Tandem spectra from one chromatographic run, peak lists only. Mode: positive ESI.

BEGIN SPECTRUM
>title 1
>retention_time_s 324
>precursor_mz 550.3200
1. [111.1120 68]
2. [135.1211 37]
3. [180.0947 54]
4. [207.0558 46]
5. [207.0636 46]
6. [217.1246 44]
7. [284.2921 47]
8. [286.1500 36]
9. [330.1095 60]
10. [341.1552 41]
11. [378.1092 48]
12. [378.2436 50]
13. [379.1288 64]
14. [414.2205 38]
15. [415.1917 41]
16. [425.2079 45]
17. [436.3171 86]
18. [469.0995 44]
19. [471.2914 43]
20. [487.8655 73]
21. [493.2010 95]
22. [532.2776 100]
END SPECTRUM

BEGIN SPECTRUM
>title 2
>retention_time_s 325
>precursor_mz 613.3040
1. [151.1102 40]
2. [182.0783 57]
3. [184.0964 24]
4. [215.1208 37]
5. [221.1244 33]
6. [222.1780 35]
7. [222.1898 27]
8. [223.1942 100]
9. [240.2011 44]
10. [241.2014 61]
11. [244.2101 27]
12. [253.1414 33]
13. [310.1099 52]
14. [375.7814 24]
15. [399.9813 24]
16. [414.2548 46]
17. [432.2644 86]
18. [445.1275 25]
19. [538.3102 31]
20. [592.2637 27]
21. [595.1411 32]
22. [596.3159 33]
END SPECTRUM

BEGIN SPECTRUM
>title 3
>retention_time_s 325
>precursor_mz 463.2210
1. [100.1177 36]
2. [112.0741 29]
3. [114.0908 79]
4. [135.0866 29]
5. [157.0460 20]
6. [157.1046 20]
7. [182.1568 24]
8. [208.1637 19]
9. [227.1829 21]
10. [265.1077 45]
11. [293.1733 19]
12. [309.2539 19]
13. [316.2265 19]
14. [339.8601 27]
15. [350.1924 26]
16. [351.1097 19]
17. [353.2068 32]
18. [375.1721 20]
19. [427.1960 22]
20. [427.2338 21]
21. [439.3726 20]
22. [463.2256 100]
END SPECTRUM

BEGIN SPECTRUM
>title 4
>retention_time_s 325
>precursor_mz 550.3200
1. [149.0226 49]
2. [164.1064 44]
3. [194.0851 45]
4. [231.1379 36]
5. [252.1912 36]
6. [265.1157 36]
7. [281.1075 42]
8. [294.1468 50]
9. [299.1501 36]
10. [301.0420 50]
11. [304.1612 48]
12. [304.1998 46]
13. [332.2510 42]
14. [334.1620 63]
15. [346.6784 63]
16. [387.1911 39]
17. [418.7770 86]
18. [436.3121 100]
19. [437.2619 36]
20. [496.2837 79]
21. [509.2034 45]
22. [532.2742 41]
END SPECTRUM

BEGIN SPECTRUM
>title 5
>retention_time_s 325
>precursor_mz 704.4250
1. [140.0707 66]
2. [332.1809 67]
3. [338.1364 81]
4. [347.2401 46]
5. [351.1218 44]
6. [401.1870 64]
7. [405.2255 39]
8. [461.3142 60]
9. [502.2629 47]
10. [555.6669 80]
11. [556.6829 36]
12. [563.5101 51]
13. [580.0292 55]
14. [611.3398 40]
15. [623.0647 56]
16. [623.7512 54]
17. [630.1289 72]
18. [640.7480 76]
19. [658.3574 100]
20. [694.9277 39]
21. [695.9555 66]
22. [698.8217 64]
END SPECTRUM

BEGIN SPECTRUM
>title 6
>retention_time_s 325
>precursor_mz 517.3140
1. [96.0801 28]
2. [99.0115 29]
3. [125.0661 35]
4. [138.0932 44]
5. [140.0706 35]
6. [149.0246 29]
7. [150.0344 55]
8. [207.0647 70]
9. [224.2023 34]
10. [236.1392 35]
11. [249.1311 32]
12. [301.0675 75]
13. [311.1705 29]
14. [313.0202 32]
15. [340.6729 42]
16. [350.7610 100]
17. [351.1078 37]
18. [362.0513 32]
19. [413.1367 33]
20. [437.2941 32]
21. [500.2401 30]
22. [507.8573 35]
END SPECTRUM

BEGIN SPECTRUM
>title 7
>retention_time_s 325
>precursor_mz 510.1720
1. [173.1068 8]
2. [205.1516 8]
3. [230.1629 7]
4. [232.0714 100]
5. [233.0755 4]
6. [261.0896 29]
7. [261.1993 6]
8. [272.0901 7]
9. [272.1017 19]
10. [301.1185 11]
11. [301.1362 6]
12. [311.7625 6]
13. [325.0581 4]
14. [327.1662 4]
15. [359.0574 7]
16. [381.2972 8]
17. [443.0893 5]
18. [446.3525 6]
19. [450.6632 5]
20. [453.8494 8]
21. [488.2171 5]
22. [502.3041 6]
END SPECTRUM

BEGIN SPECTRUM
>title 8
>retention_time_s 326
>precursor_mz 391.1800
1. [99.0542 46]
2. [100.0415 58]
3. [112.1113 48]
4. [114.0881 52]
5. [114.0951 49]
6. [135.0888 56]
7. [148.0365 51]
8. [176.1138 100]
9. [178.1265 65]
10. [191.0866 70]
11. [198.1537 61]
12. [207.0637 93]
13. [209.1528 47]
14. [222.1523 52]
15. [222.2268 49]
16. [229.0593 44]
17. [275.1419 47]
18. [331.1898 76]
19. [351.1779 53]
20. [373.2363 45]
21. [374.2890 69]
22. [374.3120 41]
END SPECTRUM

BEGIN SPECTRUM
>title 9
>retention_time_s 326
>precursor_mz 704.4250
1. [103.0509 33]
2. [284.1643 32]
3. [407.7484 33]
4. [433.1601 44]
5. [436.2576 27]
6. [440.2522 32]
7. [491.1521 27]
8. [512.3383 61]
9. [514.1856 35]
10. [560.1665 27]
11. [571.2062 31]
12. [589.1975 100]
13. [607.9359 39]
14. [616.0214 45]
15. [628.0473 45]
16. [631.4626 36]
17. [653.8496 29]
18. [657.1355 28]
19. [673.6859 30]
20. [695.4902 34]
21. [697.5015 37]
22. [699.7377 28]
END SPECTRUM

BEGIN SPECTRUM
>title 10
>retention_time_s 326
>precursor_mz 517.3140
1. [114.0944 91]
2. [125.0938 62]
3. [125.1013 83]
4. [151.0873 100]
5. [166.1184 56]
6. [172.0855 94]
7. [202.1269 89]
8. [249.1376 73]
9. [250.1339 59]
10. [250.1619 70]
11. [339.2830 56]
12. [342.2565 55]
13. [375.1077 70]
14. [388.7573 55]
15. [397.1831 84]
16. [435.2079 69]
17. [443.2334 97]
18. [445.2635 55]
19. [451.3226 64]
20. [469.2323 64]
21. [491.2628 84]
22. [500.2585 64]
END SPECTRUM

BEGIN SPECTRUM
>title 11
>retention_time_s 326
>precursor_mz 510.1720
1. [112.1158 8]
2. [123.0785 10]
3. [139.0799 12]
4. [155.1323 11]
5. [207.0806 9]
6. [208.1697 10]
7. [213.2005 10]
8. [232.0743 100]
9. [261.0823 24]
10. [261.0959 18]
11. [262.0891 8]
12. [287.1238 9]
13. [301.1317 10]
14. [315.0870 8]
15. [342.7180 8]
16. [416.1015 9]
17. [430.3076 10]
18. [438.3340 16]
19. [451.1879 9]
20. [459.7605 9]
21. [492.1722 14]
22. [502.2503 23]
END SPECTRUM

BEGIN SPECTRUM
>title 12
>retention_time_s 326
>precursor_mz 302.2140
1. [93.0574 6]
2. [93.0624 5]
3. [105.0670 6]
4. [107.0749 4]
5. [129.0760 6]
6. [162.1264 54]
7. [162.1346 21]
8. [163.1286 6]
9. [168.0607 6]
10. [169.0924 5]
11. [178.0828 4]
12. [202.1172 4]
13. [203.1150 8]
14. [211.0277 3]
15. [215.0262 75]
16. [220.1450 8]
17. [220.1703 100]
18. [220.9562 3]
19. [221.1476 5]
20. [221.1738 11]
21. [241.1605 5]
22. [257.0681 4]
END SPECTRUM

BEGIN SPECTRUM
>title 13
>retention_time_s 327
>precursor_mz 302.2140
1. [108.0783 4]
2. [121.0963 3]
3. [121.1031 3]
4. [141.0972 4]
5. [162.1314 35]
6. [163.1388 6]
7. [168.0557 4]
8. [171.0865 3]
9. [173.1320 3]
10. [174.1320 4]
11. [202.1224 3]
12. [205.0902 3]
13. [215.0267 70]
14. [217.1229 3]
15. [220.1329 7]
16. [220.1716 100]
17. [221.1385 3]
18. [221.1674 5]
19. [221.1786 9]
20. [243.2029 6]
21. [256.2056 3]
22. [258.1193 4]
END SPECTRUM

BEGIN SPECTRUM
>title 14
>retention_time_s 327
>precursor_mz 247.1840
1. [79.0550 5]
2. [83.0609 100]
3. [93.0745 14]
4. [105.0740 4]
5. [106.0746 5]
6. [117.0726 7]
7. [119.0912 7]
8. [121.0647 6]
9. [124.0789 5]
10. [124.0890 30]
11. [134.1010 6]
12. [136.0453 4]
13. [146.0945 4]
14. [146.1025 9]
15. [160.1112 4]
16. [161.1341 7]
17. [163.0203 5]
18. [165.1404 67]
19. [174.0885 5]
20. [175.0736 5]
21. [177.1676 5]
22. [220.1702 4]
END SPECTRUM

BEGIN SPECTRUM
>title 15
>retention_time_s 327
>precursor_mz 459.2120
1. [116.0865 7]
2. [177.0885 6]
3. [190.1215 8]
4. [206.0462 15]
5. [207.0596 8]
6. [220.9505 9]
7. [233.1344 8]
8. [252.1166 7]
9. [254.2119 28]
10. [259.0815 7]
11. [293.1744 7]
12. [299.2714 8]
13. [321.2531 100]
14. [327.2541 7]
15. [340.2445 7]
16. [344.2676 7]
17. [359.7900 13]
18. [377.1920 10]
19. [378.1394 12]
20. [415.2799 6]
21. [424.2743 7]
22. [441.2820 18]
END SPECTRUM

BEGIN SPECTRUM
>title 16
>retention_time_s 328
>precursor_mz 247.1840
1. [83.0602 73]
2. [83.0669 13]
3. [91.0555 5]
4. [93.0693 4]
5. [93.0765 4]
6. [117.0652 3]
7. [117.0819 3]
8. [120.0863 5]
9. [121.0702 4]
10. [124.0860 5]
11. [134.0930 3]
12. [135.1044 4]
13. [143.0844 3]
14. [160.0838 6]
15. [162.0882 3]
16. [165.1409 100]
17. [166.1391 8]
18. [170.1132 5]
19. [178.0900 4]
20. [189.0630 4]
21. [206.0847 5]
22. [220.1784 5]
END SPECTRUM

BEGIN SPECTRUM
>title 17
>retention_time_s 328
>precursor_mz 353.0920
1. [93.0739 78]
2. [96.0900 59]
3. [126.0946 67]
4. [154.1224 100]
5. [157.1033 51]
6. [186.1029 49]
7. [187.0517 50]
8. [189.0686 66]
9. [191.1122 71]
10. [196.1373 80]
11. [210.1551 50]
12. [211.1066 51]
13. [213.1300 50]
14. [226.1182 53]
15. [237.1619 61]
16. [242.0552 50]
17. [246.1554 50]
18. [272.2374 64]
19. [293.1728 62]
20. [297.1608 72]
21. [300.1266 53]
22. [335.1864 91]
END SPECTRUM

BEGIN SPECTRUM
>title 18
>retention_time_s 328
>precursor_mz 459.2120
1. [91.0574 13]
2. [157.0965 10]
3. [206.0462 100]
4. [254.2101 61]
5. [265.1109 18]
6. [274.7263 13]
7. [276.2083 9]
8. [299.1525 15]
9. [301.1468 15]
10. [311.1566 11]
11. [320.6797 11]
12. [321.1705 10]
13. [321.2507 73]
14. [322.2521 29]
15. [322.2675 16]
16. [348.0196 10]
17. [348.9120 9]
18. [360.0591 13]
19. [397.2196 10]
20. [415.1819 15]
21. [424.2614 14]
22. [441.1946 12]
END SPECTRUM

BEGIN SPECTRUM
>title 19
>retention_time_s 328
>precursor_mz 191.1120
1. [77.0378 11]
2. [91.0546 98]
3. [105.0697 100]
4. [106.0734 13]
5. [107.0833 11]
6. [108.0595 17]
7. [115.0553 21]
8. [117.0698 35]
9. [118.0800 15]
10. [119.0848 71]
11. [121.0620 11]
12. [121.1031 10]
13. [123.0810 56]
14. [131.0839 23]
15. [133.1024 28]
16. [135.0830 58]
17. [135.1226 12]
18. [145.0615 10]
19. [146.0701 14]
20. [147.0765 14]
21. [147.0850 30]
22. [149.0935 10]
END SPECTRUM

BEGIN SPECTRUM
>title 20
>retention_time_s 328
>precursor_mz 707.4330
1. [89.0607 49]
2. [90.0652 21]
3. [99.0809 17]
4. [113.0570 11]
5. [114.0962 12]
6. [133.0874 100]
7. [134.0870 16]
8. [143.1113 17]
9. [177.1093 39]
10. [177.1192 11]
11. [207.1187 10]
12. [221.1351 16]
13. [294.2032 10]
14. [394.2026 10]
15. [414.1144 20]
16. [453.1281 11]
17. [594.1689 11]
18. [632.2260 10]
19. [641.9724 32]
20. [677.8671 11]
21. [685.3256 11]
22. [685.3481 10]
END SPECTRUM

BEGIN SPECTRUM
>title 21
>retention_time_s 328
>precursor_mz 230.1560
1. [79.0531 43]
2. [83.0846 59]
3. [93.0733 90]
4. [107.0872 92]
5. [111.0806 86]
6. [124.1077 30]
7. [129.0683 41]
8. [131.0824 41]
9. [133.1057 29]
10. [136.1296 35]
11. [142.0846 26]
12. [143.0862 29]
13. [144.1050 31]
14. [145.0732 26]
15. [146.1063 61]
16. [148.0897 51]
17. [160.1186 36]
18. [172.1134 30]
19. [187.1387 100]
20. [198.1094 29]
21. [200.0607 33]
22. [200.1430 76]
END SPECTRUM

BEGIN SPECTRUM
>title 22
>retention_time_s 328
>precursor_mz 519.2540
1. [112.1101 17]
2. [114.0897 16]
3. [170.1142 16]
4. [184.1316 18]
5. [227.1751 20]
6. [237.1706 25]
7. [243.0995 20]
8. [245.0324 39]
9. [287.1330 15]
10. [323.2291 16]
11. [324.7620 28]
12. [325.0753 19]
13. [329.9236 17]
14. [337.2371 16]
15. [351.7566 19]
16. [421.2014 16]
17. [432.8174 15]
18. [458.2345 15]
19. [464.3368 21]
20. [502.3183 23]
21. [502.3333 57]
22. [519.2615 100]
END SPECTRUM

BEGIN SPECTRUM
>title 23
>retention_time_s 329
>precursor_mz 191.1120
1. [77.0404 29]
2. [79.0592 25]
3. [91.0559 76]
4. [105.0693 100]
5. [105.0764 43]
6. [115.0563 40]
7. [116.0591 14]
8. [117.0694 32]
9. [117.0751 14]
10. [119.0838 80]
11. [119.0923 30]
12. [122.0746 10]
13. [123.0811 43]
14. [123.0892 16]
15. [133.1013 16]
16. [135.0796 33]
17. [135.0885 11]
18. [135.1261 14]
19. [143.0945 15]
20. [147.0795 19]
21. [147.0886 24]
22. [163.1108 12]
END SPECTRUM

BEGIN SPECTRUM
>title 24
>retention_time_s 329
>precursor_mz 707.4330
1. [89.0619 18]
2. [99.0840 8]
3. [113.0947 10]
4. [133.0878 100]
5. [134.0915 11]
6. [175.1074 12]
7. [177.1105 40]
8. [177.1247 19]
9. [221.1443 15]
10. [231.1603 9]
11. [239.1507 8]
12. [283.1819 7]
13. [327.2001 7]
14. [497.2078 7]
15. [576.0985 9]
16. [618.3949 7]
17. [633.6536 6]
18. [677.2362 11]
19. [685.3499 12]
20. [690.3482 8]
21. [697.9907 7]
22. [707.4277 10]
END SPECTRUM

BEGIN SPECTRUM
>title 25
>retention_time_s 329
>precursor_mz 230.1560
1. [79.0527 55]
2. [83.0851 80]
3. [104.0521 28]
4. [107.0828 42]
5. [109.1017 40]
6. [127.0655 57]
7. [129.0697 33]
8. [131.0863 36]
9. [143.0911 46]
10. [143.1552 29]
11. [145.1049 44]
12. [148.0853 39]
13. [149.1063 37]
14. [149.1468 28]
15. [157.1021 39]
16. [159.1211 45]
17. [162.0630 50]
18. [166.1614 57]
19. [172.1196 33]
20. [195.1184 38]
21. [200.1361 59]
22. [200.1454 100]
END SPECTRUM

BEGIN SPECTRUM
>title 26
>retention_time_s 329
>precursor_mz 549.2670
1. [191.1372 73]
2. [201.0376 100]
3. [239.1588 69]
4. [277.2225 54]
5. [283.1866 70]
6. [307.0952 47]
7. [340.2600 54]
8. [344.1687 54]
9. [368.1894 66]
10. [375.2227 92]
11. [379.3145 72]
12. [400.7259 58]
13. [415.2661 63]
14. [437.3050 49]
15. [450.3619 53]
16. [451.2602 61]
17. [473.2917 88]
18. [476.1785 50]
19. [491.2025 54]
20. [500.2859 51]
21. [505.1611 55]
22. [532.3480 57]
END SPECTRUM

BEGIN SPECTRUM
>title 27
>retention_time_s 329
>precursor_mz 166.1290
1. [70.0698 5]
2. [78.0470 4]
3. [79.0612 3]
4. [82.0555 3]
5. [82.0623 4]
6. [83.9313 10]
7. [84.0881 9]
8. [84.9606 100]
9. [91.0521 22]
10. [93.0615 3]
11. [107.0856 4]
12. [108.0609 5]
13. [120.0554 4]
14. [122.1006 5]
15. [124.1191 7]
16. [127.1313 4]
17. [139.0556 5]
18. [140.0522 3]
19. [157.0535 4]
END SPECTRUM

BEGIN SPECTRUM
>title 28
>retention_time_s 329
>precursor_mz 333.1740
1. [67.0564 29]
2. [77.0456 46]
3. [100.8789 33]
4. [107.0505 47]
5. [120.0956 34]
6. [129.0824 46]
7. [132.0685 29]
8. [147.0851 29]
9. [159.1172 44]
10. [189.1273 27]
11. [192.1682 27]
12. [194.0859 34]
13. [214.1341 34]
14. [251.1824 34]
15. [252.1617 38]
16. [264.0251 34]
17. [274.1449 30]
18. [275.1364 54]
19. [293.1371 31]
20. [315.1586 36]
21. [316.1661 34]
22. [316.1902 100]
END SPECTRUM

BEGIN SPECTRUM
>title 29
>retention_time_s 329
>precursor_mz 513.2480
1. [133.0844 76]
2. [137.0649 50]
3. [144.0811 80]
4. [234.1570 35]
5. [245.1516 38]
6. [245.1824 34]
7. [265.0967 31]
8. [269.2224 32]
9. [287.1536 28]
10. [292.1662 34]
11. [293.3023 40]
12. [295.1982 32]
13. [330.1161 47]
14. [334.1590 32]
15. [339.1487 27]
16. [341.2063 100]
17. [352.2466 27]
18. [401.1378 36]
19. [413.2274 28]
20. [415.3031 42]
21. [451.2406 32]
22. [452.2705 30]
END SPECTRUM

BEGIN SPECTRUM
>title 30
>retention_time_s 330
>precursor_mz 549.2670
1. [112.1112 64]
2. [147.0455 48]
3. [221.1111 51]
4. [244.1381 40]
5. [267.1210 77]
6. [324.1195 38]
7. [341.2547 53]
8. [357.1752 48]
9. [363.2778 57]
10. [377.1346 44]
11. [378.2762 57]
12. [380.1080 41]
13. [416.1875 46]
14. [427.7836 75]
15. [436.3111 69]
16. [460.2173 47]
17. [475.7851 37]
18. [513.2756 100]
19. [515.7708 41]
20. [531.2457 58]
21. [532.2608 37]
22. [541.7568 48]
END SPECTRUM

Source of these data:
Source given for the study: cover crops
Preparation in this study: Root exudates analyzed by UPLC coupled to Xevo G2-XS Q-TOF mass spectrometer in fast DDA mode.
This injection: material: root exudate
Title: CoverCrop RootExudates LCMS/MS DDA
Accession: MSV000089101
